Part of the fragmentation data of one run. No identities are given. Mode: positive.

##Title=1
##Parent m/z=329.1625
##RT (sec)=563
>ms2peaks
99.0794; 6
123.0836; 7
138.9879; 4
139.1106; 6
148.0333; 5
165.1261; 9
173.0609; 4
193.9267; 6
214.0865; 5
237.0984; 4
263.8860; 4
281.8401; 5
282.2846; 5
283.1468; 5
284.8069; 8
290.8252; 4
311.1319; 6
311.3178; 8
313.2378; 5
327.2091; 12
327.3823; 5
329.1582; 100
$$$$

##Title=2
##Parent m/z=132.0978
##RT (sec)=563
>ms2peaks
86.0958; 100
87.1018; 9
90.0523; 5
$$$$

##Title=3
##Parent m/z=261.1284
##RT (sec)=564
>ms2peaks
98.9667; 15
116.9726; 9
131.0834; 7
164.1112; 8
199.0797; 5
207.8720; 6
217.1902; 7
223.9033; 5
261.1288; 100
$$$$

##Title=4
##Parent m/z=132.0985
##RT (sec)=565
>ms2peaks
85.9845; 3
86.0963; 100
87.1007; 5
89.0041; 6
132.1016; 29
$$$$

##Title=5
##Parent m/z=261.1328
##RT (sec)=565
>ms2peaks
122.0886; 5
142.0625; 6
161.0974; 4
179.1436; 5
213.8887; 6
219.2110; 6
245.0949; 5
251.9024; 7
261.1307; 100
$$$$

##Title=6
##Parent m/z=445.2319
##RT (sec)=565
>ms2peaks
107.9658; 9
151.1287; 12
166.0934; 8
190.9041; 8
197.1591; 9
229.1062; 8
246.8351; 8
333.1078; 8
341.1944; 6
359.0293; 9
360.0373; 12
371.2178; 6
388.8240; 10
390.9362; 10
399.1189; 8
399.2348; 15
401.2510; 9
443.2441; 15
443.3343; 60
443.3778; 15
445.2345; 100
$$$$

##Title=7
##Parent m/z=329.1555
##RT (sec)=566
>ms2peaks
115.9629; 5
137.0563; 5
145.1003; 7
160.1435; 7
174.9932; 6
254.0635; 10
258.8805; 7
281.0673; 9
282.2740; 5
283.1723; 6
310.3113; 6
327.2132; 8
329.1532; 100
$$$$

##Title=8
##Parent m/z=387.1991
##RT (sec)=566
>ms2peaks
89.0665; 7
168.0564; 9
186.9621; 8
225.0420; 7
247.1024; 4
283.1490; 12
341.1895; 4
342.2062; 5
349.1011; 4
385.2617; 32
385.2942; 22
387.2009; 100
$$$$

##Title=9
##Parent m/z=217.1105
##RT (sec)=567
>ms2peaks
144.0789; 39
145.0680; 56
151.9381; 100
170.0754; 30
188.1201; 50
192.9661; 87
201.8622; 61
202.1246; 56
$$$$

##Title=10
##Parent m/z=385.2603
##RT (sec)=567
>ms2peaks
117.0832; 10
198.8798; 9
205.1923; 7
221.1390; 19
222.1362; 13
251.0096; 8
254.0435; 12
263.1415; 10
283.1527; 11
303.3036; 11
337.0743; 14
338.3323; 22
339.2909; 12
342.8058; 9
359.8980; 7
383.1714; 11
383.2368; 16
383.2775; 78
383.7574; 8
385.2588; 100
$$$$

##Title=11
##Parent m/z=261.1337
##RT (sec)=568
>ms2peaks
116.9712; 79
135.1176; 86
170.1091; 82
188.0729; 82
221.1436; 64
228.8936; 100
$$$$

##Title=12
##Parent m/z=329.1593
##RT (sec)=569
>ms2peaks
80.9462; 7
90.9768; 11
91.0542; 6
111.0799; 5
162.9100; 6
166.1336; 6
222.0436; 7
283.1574; 8
309.2120; 5
327.1462; 5
329.1565; 100
$$$$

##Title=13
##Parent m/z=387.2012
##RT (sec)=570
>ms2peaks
80.9463; 6
189.1622; 6
203.1471; 5
219.9721; 5
220.1234; 4
221.0783; 4
341.1436; 4
341.1928; 19
344.1864; 5
364.1326; 5
371.2293; 6
384.2957; 4
385.1529; 4
385.2267; 8
385.2663; 32
387.2003; 100
$$$$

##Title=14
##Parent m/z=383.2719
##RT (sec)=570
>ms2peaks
85.1022; 9
87.0434; 13
121.0986; 9
128.1003; 7
154.0890; 9
167.1474; 14
184.1068; 12
195.1217; 9
203.1316; 10
223.2464; 7
233.1800; 7
303.3096; 9
317.9998; 11
325.2566; 7
338.3433; 26
363.1372; 12
372.9852; 12
377.9146; 6
381.2157; 13
381.3065; 8
383.2767; 100
$$$$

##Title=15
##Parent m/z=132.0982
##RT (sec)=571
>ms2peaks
86.0954; 100
121.9666; 4
$$$$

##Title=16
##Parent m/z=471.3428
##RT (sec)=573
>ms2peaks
82.9439; 44
85.0989; 100
133.0788; 76
152.1129; 35
162.9077; 37
205.1041; 39
273.0703; 65
290.9725; 35
297.2476; 35
299.2680; 33
304.9748; 37
305.1288; 35
321.1693; 44
321.8212; 46
344.3005; 33
353.1782; 52
412.3677; 52
451.3716; 61
468.3719; 35
469.3072; 61
$$$$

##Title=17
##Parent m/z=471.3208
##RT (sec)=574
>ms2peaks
137.0562; 57
140.9610; 73
156.0161; 68
172.1405; 76
206.2118; 86
210.1257; 100
223.1102; 70
286.2299; 54
304.9833; 81
306.1230; 49
353.1715; 46
395.9945; 95
402.7399; 76
408.7763; 59
415.7994; 97
468.3298; 65
468.3611; 46
469.2781; 86
$$$$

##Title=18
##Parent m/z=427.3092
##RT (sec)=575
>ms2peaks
90.9761; 78
143.1079; 47
152.1480; 25
165.0910; 50
169.0516; 25
169.0844; 35
229.1051; 62
250.9808; 29
253.0608; 38
258.9984; 31
264.1363; 50
321.1669; 32
321.8532; 34
323.2904; 35
367.1643; 25
368.3773; 40
369.2582; 38
388.9888; 40
403.3367; 26
425.3502; 100
$$$$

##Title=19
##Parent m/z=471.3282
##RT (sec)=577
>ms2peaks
80.9482; 4
85.1002; 4
89.0558; 4
121.0105; 5
165.0627; 5
284.8017; 4
343.0334; 3
424.2120; 5
426.2877; 5
451.3744; 5
468.1184; 3
468.3525; 4
468.4225; 5
469.4211; 3
471.3301; 100
$$$$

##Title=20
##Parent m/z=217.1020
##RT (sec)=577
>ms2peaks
90.9786; 7
98.0968; 8
138.8384; 10
140.9625; 5
190.9497; 8
217.1031; 100
$$$$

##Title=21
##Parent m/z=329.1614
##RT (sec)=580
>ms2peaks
90.9738; 6
104.0244; 5
115.0782; 5
176.9873; 5
209.0796; 5
214.8239; 5
233.8963; 6
236.9082; 7
253.0566; 5
263.8958; 6
264.8789; 3
272.1434; 4
280.9017; 5
283.1499; 7
284.8100; 4
289.1061; 4
290.8317; 5
293.1354; 4
310.2778; 5
327.1436; 4
327.2139; 4
329.1570; 100
$$$$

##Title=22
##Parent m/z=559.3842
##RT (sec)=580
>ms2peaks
83.0868; 7
87.0416; 11
99.1190; 10
193.0131; 9
278.1853; 7
281.2873; 7
295.1614; 7
300.8282; 8
337.2213; 6
344.1420; 7
357.0722; 7
362.2333; 9
371.2384; 7
372.2292; 7
402.7562; 7
445.0217; 8
489.5081; 8
515.3170; 21
532.0309; 7
556.3788; 11
557.3760; 16
559.3833; 100
$$$$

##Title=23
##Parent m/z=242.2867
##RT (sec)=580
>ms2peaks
85.0999; 4
184.9822; 4
196.1314; 4
208.8780; 3
242.2829; 100
$$$$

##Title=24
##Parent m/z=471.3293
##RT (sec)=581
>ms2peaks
127.1103; 4
129.1085; 5
147.1140; 5
150.1348; 4
171.0155; 5
190.9033; 4
196.9983; 6
237.1414; 6
267.1586; 4
287.1186; 7
304.8146; 5
305.2292; 6
315.0585; 7
316.3128; 5
356.1188; 4
362.0422; 6
369.2315; 4
427.3044; 5
468.3925; 7
469.0835; 5
469.3285; 5
471.3306; 100
$$$$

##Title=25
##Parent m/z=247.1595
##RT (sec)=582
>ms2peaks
80.9483; 7
124.0863; 100
125.0891; 16
148.0830; 13
165.1129; 11
188.0941; 4
189.1131; 7
190.1149; 6
191.0274; 3
206.0972; 2
218.1145; 6
229.1569; 2
247.1626; 13
$$$$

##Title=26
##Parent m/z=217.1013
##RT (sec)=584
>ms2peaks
80.9450; 5
82.9441; 7
90.9773; 5
146.0536; 5
199.1085; 4
217.1032; 100
$$$$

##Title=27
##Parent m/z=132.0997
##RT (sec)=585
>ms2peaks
86.0965; 100
87.1009; 9
97.0090; 5
98.0060; 12
106.0149; 9
111.0155; 6
112.0185; 6
115.9641; 5
121.9664; 12
126.9217; 5
132.0999; 74
$$$$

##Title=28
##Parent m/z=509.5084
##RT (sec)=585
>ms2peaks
80.9458; 13
156.0734; 6
208.9110; 15
226.8965; 6
253.2580; 11
254.2480; 63
255.2598; 7
271.2805; 9
282.2367; 10
282.2810; 39
283.2845; 13
300.3063; 6
310.3053; 12
311.1783; 8
321.9869; 8
336.7972; 7
435.1770; 6
437.2285; 6
443.2977; 6
470.3330; 6
493.2577; 6
509.5038; 100
$$$$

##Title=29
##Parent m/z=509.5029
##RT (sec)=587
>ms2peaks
84.8877; 4
99.0819; 4
109.0978; 4
190.9066; 5
226.2172; 10
253.2607; 8
254.2492; 59
255.2423; 6
267.0726; 4
271.2768; 25
272.2785; 5
282.2785; 33
283.1784; 10
283.2832; 16
299.3051; 13
310.3092; 5
345.2411; 4
406.8433; 4
465.4002; 5
506.3504; 4
507.3473; 5
509.5087; 100
$$$$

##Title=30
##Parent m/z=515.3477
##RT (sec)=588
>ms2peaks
128.9345; 30
164.9261; 47
165.0919; 54
177.0757; 41
183.1414; 32
190.9061; 100
231.0159; 36
235.1289; 39
302.0526; 39
315.1187; 28
344.7795; 55
369.2323; 34
387.0573; 34
390.7557; 34
451.1935; 65
459.3228; 35
466.8945; 42
470.3167; 38
489.8064; 38
512.2897; 32
512.4858; 32
513.8127; 28
$$$$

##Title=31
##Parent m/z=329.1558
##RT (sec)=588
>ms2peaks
90.9782; 8
116.9740; 5
123.0814; 5
158.9723; 10
207.1253; 7
209.0777; 9
211.0310; 7
230.8902; 6
245.8920; 8
246.1285; 5
251.0044; 6
264.8931; 7
267.1113; 5
281.8954; 5
283.1472; 9
293.1719; 5
311.1779; 14
327.1173; 7
327.1859; 8
327.2202; 7
329.1576; 100
$$$$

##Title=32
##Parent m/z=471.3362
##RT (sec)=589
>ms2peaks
123.0431; 8
133.0897; 6
141.1567; 5
197.0762; 6
205.1953; 6
284.8183; 5
303.0390; 6
324.7944; 3
324.9920; 5
336.8023; 4
353.2151; 6
403.1219; 3
451.2827; 5
468.3446; 5
469.2011; 3
469.3086; 6
469.3633; 6
471.3315; 100
$$$$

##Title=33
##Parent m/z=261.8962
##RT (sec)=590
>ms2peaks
159.1210; 65
189.0922; 94
191.1317; 100
251.9169; 70
$$$$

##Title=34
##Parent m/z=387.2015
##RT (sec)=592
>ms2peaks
111.1217; 5
133.9803; 8
197.1308; 4
250.1551; 4
273.1164; 4
274.9808; 3
299.1544; 6
329.1450; 7
341.1847; 15
341.2162; 8
342.1976; 3
347.0346; 7
348.9937; 6
385.1475; 5
385.2168; 7
385.2569; 31
385.2935; 22
387.1979; 100
$$$$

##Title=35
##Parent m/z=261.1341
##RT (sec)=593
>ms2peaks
80.9466; 6
116.9779; 7
138.0977; 7
161.0947; 6
179.1046; 6
217.1597; 5
239.8823; 3
242.1649; 5
261.1302; 100
$$$$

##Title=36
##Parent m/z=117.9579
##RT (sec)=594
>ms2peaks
76.9287; 54
117.9613; 100
$$$$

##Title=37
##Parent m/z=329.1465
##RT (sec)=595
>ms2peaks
90.9751; 100
162.9938; 32
168.0615; 39
188.9122; 28
192.1449; 37
197.0826; 42
211.0915; 31
223.1141; 29
236.9045; 31
251.9150; 29
263.8936; 40
267.1899; 31
281.9087; 90
283.1518; 65
285.1142; 29
290.1709; 32
293.2475; 60
302.6852; 33
304.6824; 44
308.0216; 29
327.1649; 31
327.2094; 65
$$$$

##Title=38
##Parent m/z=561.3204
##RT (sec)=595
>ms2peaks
77.9896; 9
125.0985; 5
190.8985; 12
235.1535; 8
241.1163; 5
247.1045; 9
248.0526; 5
261.1374; 6
274.0154; 5
282.2798; 21
310.3117; 21
327.3386; 13
345.0118; 6
374.1714; 10
468.1527; 7
473.3599; 5
515.3175; 14
520.9989; 5
559.3770; 85
559.4454; 5
559.5211; 28
561.3230; 100
$$$$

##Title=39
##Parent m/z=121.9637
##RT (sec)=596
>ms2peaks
77.0397; 10
80.9449; 9
105.0705; 8
121.9662; 100
$$$$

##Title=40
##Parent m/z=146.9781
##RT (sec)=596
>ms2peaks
86.0972; 6
100.1108; 6
119.9733; 6
123.9638; 100
131.9641; 5
133.9591; 24
146.9804; 30
$$$$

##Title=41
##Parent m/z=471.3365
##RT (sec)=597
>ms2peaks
80.9451; 35
89.0585; 26
124.1195; 29
154.0874; 49
170.0331; 24
189.0135; 29
208.9110; 38
251.0421; 24
283.1775; 26
332.1449; 38
357.1927; 35
365.1573; 35
379.3173; 24
389.1018; 31
424.3311; 60
436.4022; 26
457.2892; 28
468.4324; 32
468.8587; 57
469.2318; 100
$$$$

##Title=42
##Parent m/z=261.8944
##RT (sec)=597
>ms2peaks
86.1203; 67
90.9774; 95
129.0744; 100
178.9890; 92
199.8868; 74
206.1112; 44
217.0412; 46
245.1547; 64
249.9072; 51
256.8834; 46
260.1253; 77
260.1797; 100
260.2309; 72
$$$$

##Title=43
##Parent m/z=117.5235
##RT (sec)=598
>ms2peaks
94.9424; 100
$$$$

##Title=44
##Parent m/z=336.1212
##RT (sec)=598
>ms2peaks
85.1004; 7
107.9673; 8
109.0927; 11
142.0583; 11
151.0969; 10
167.0534; 12
171.1385; 7
201.9237; 8
205.1998; 11
221.2059; 5
221.9378; 12
271.2072; 7
278.1355; 12
289.8769; 9
293.1543; 15
296.3293; 8
319.2562; 9
320.0816; 10
320.2385; 10
321.3299; 7
334.0974; 8
336.1246; 100
$$$$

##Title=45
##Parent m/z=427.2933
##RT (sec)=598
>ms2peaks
90.9799; 100
95.0809; 34
107.9642; 30
176.9852; 26
200.0538; 26
228.2242; 43
231.0851; 32
290.2081; 27
291.0236; 33
306.2802; 20
312.9267; 30
341.1939; 30
344.1465; 31
351.1418; 31
359.0172; 33
375.2006; 30
378.9584; 39
380.2690; 23
382.2705; 37
411.3237; 20
425.1699; 66
425.2835; 85
$$$$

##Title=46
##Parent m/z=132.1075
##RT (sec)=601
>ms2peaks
86.0960; 100
87.0975; 6
88.0044; 15
97.0103; 11
107.0145; 5
112.0177; 9
115.9615; 4
116.9710; 5
121.9654; 4
126.9726; 10
$$$$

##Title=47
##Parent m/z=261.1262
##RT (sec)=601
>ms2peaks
116.9770; 65
117.9589; 60
131.0389; 52
133.9754; 58
147.0782; 43
152.8698; 90
160.0956; 43
173.0975; 55
175.1106; 65
176.0683; 50
177.0844; 55
189.0922; 100
195.1393; 72
210.8838; 60
238.8861; 58
243.8815; 45
251.9198; 72
$$$$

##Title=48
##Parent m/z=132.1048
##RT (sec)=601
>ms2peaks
86.0955; 100
87.0990; 7
97.0108; 7
98.0082; 3
106.0146; 5
113.9604; 5
116.9731; 6
119.9088; 3
121.9680; 9
132.1028; 28
$$$$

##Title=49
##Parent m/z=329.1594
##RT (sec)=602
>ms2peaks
117.0902; 6
127.9871; 6
135.0000; 6
158.9649; 6
174.9683; 5
198.1247; 8
208.1351; 5
214.8832; 7
230.8926; 7
250.1967; 6
259.1352; 7
263.8903; 16
283.1626; 8
290.8508; 5
295.6761; 5
303.1806; 6
305.9759; 5
311.3307; 11
318.9926; 7
327.2169; 7
327.3604; 7
329.1590; 100
$$$$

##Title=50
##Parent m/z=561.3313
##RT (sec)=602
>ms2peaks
125.0633; 4
180.1097; 4
215.1438; 4
222.9768; 4
240.9918; 5
276.1976; 4
282.2808; 9
310.3109; 15
312.2238; 7
327.8817; 4
360.0599; 5
435.0348; 5
457.2774; 10
513.3378; 3
537.9001; 3
541.3466; 5
558.3457; 6
558.5283; 4
559.1581; 6
559.3830; 78
559.5192; 53
561.3243; 100
$$$$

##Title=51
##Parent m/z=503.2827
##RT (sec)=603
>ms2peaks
82.9436; 5
181.0665; 6
185.8974; 4
188.0553; 5
223.0655; 5
247.0595; 6
253.1249; 4
283.0251; 5
321.2332; 5
354.2344; 5
398.9985; 4
432.9449; 4
457.2765; 8
460.2973; 5
475.2793; 5
478.4042; 6
479.0065; 6
489.0663; 6
500.3688; 10
501.3389; 13
501.3757; 4
503.2823; 100
$$$$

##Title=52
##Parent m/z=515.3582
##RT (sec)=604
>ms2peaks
81.0712; 60
90.9758; 41
110.9976; 38
186.9263; 40
187.9411; 50
276.8766; 55
288.0650; 57
288.9706; 47
293.2288; 38
306.8285; 40
309.1690; 40
370.1071; 62
381.7995; 47
382.9650; 38
389.0623; 78
393.3291; 41
432.9988; 38
461.2931; 43
495.9634; 67
512.3695; 100
512.9876; 59
513.3562; 98
$$$$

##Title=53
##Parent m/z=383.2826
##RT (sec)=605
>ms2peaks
87.0415; 26
111.0803; 17
123.0849; 13
131.0165; 14
133.0616; 7
146.0368; 15
172.0316; 9
186.0249; 6
190.9054; 9
269.9408; 7
287.8392; 15
287.9468; 8
297.9909; 10
303.3029; 7
315.9576; 7
316.9138; 9
319.2281; 6
322.1674; 9
342.8123; 13
381.1304; 8
381.2354; 11
383.2777; 100
$$$$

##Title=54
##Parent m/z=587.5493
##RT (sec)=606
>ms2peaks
87.0158; 9
111.1138; 10
154.0827; 8
176.0644; 7
220.0137; 7
234.9470; 8
248.8594; 7
350.1035; 8
359.9227; 9
373.0053; 7
429.2822; 8
446.9819; 9
531.4934; 9
546.8583; 7
558.0097; 13
564.5666; 9
583.8885; 8
584.0605; 11
584.4036; 8
584.4367; 7
584.4785; 8
587.5541; 100
$$$$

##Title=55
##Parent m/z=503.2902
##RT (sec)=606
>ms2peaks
80.9467; 10
87.0602; 9
99.0794; 6
145.0257; 7
155.1060; 6
165.9263; 6
167.9170; 6
225.1310; 6
233.1794; 5
234.1817; 7
244.1270; 5
270.9767; 7
275.0621; 7
278.8488; 7
355.1434; 7
386.8792; 6
406.9277; 6
425.6883; 6
432.9529; 6
457.2551; 6
501.3384; 26
503.2834; 100
$$$$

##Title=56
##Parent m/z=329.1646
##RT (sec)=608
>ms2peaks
90.9744; 44
127.0742; 40
158.9617; 100
207.0912; 33
210.8810; 45
223.7577; 58
228.8979; 40
230.8643; 49
235.8933; 36
236.9016; 76
258.8932; 40
263.8875; 75
264.8873; 35
268.9987; 71
269.1252; 49
280.8882; 45
281.9026; 80
283.1490; 73
284.1557; 91
288.1557; 45
327.1387; 47
327.3864; 49
$$$$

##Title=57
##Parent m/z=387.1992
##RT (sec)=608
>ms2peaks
143.9985; 4
168.0790; 3
178.0879; 4
198.7645; 6
276.0542; 3
341.1928; 15
367.9899; 6
368.2708; 3
377.9952; 5
385.2586; 37
385.3142; 5
387.2007; 100
$$$$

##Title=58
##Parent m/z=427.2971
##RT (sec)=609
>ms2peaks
83.0867; 3
90.9750; 16
115.9664; 4
140.9030; 4
175.9576; 5
190.0091; 4
190.8984; 4
259.8567; 5
287.0003; 7
293.8983; 6
330.8271; 4
337.0398; 3
357.9865; 4
372.2094; 3
380.3139; 6
381.2470; 4
382.0895; 7
406.7700; 4
423.9574; 3
425.2133; 4
425.3596; 3
427.3028; 100
$$$$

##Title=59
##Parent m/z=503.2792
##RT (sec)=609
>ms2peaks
110.1493; 4
115.9613; 4
128.9537; 5
165.1061; 6
254.1365; 5
271.1476; 4
334.9730; 9
337.2043; 7
386.9794; 5
417.2428; 4
456.4898; 4
457.2844; 5
458.2823; 10
460.9800; 5
464.9887; 4
475.3968; 4
483.8163; 5
487.3539; 4
500.5024; 7
501.1343; 5
501.3573; 6
503.2796; 100
$$$$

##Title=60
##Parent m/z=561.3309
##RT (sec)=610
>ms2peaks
158.9660; 6
169.0845; 7
191.0363; 6
226.9567; 9
252.2008; 5
281.2953; 5
282.2764; 16
283.8362; 6
310.3134; 19
336.9895; 5
407.0478; 5
471.2880; 5
503.2711; 5
515.3110; 5
536.3524; 5
537.7956; 6
542.9488; 5
558.3844; 6
559.3820; 100
559.4396; 6
559.5178; 56
561.3233; 91
$$$$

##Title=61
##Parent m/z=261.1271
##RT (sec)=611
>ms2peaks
121.0960; 9
131.0829; 9
146.0566; 6
150.0033; 5
156.0579; 8
163.0061; 10
177.0919; 6
179.1125; 15
190.0712; 9
201.0836; 5
215.8901; 15
244.1030; 8
251.9091; 18
261.1286; 100
$$$$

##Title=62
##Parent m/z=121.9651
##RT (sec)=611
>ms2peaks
105.0670; 5
121.9673; 100
$$$$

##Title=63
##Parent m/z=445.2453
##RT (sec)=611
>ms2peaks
107.9658; 11
216.9192; 4
221.2271; 4
227.0734; 4
248.8195; 6
288.8655; 5
295.0107; 5
298.1447; 6
307.7540; 4
309.1079; 5
317.0083; 4
353.2355; 6
399.2377; 6
400.2344; 5
402.9249; 4
404.9647; 4
425.0019; 4
425.3358; 4
443.2025; 5
443.3048; 14
443.3269; 16
445.2410; 100
$$$$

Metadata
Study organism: Homo sapiens
Instrument: maXis
Study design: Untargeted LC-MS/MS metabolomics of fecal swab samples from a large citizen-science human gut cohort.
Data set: AmericanGut3K dataset
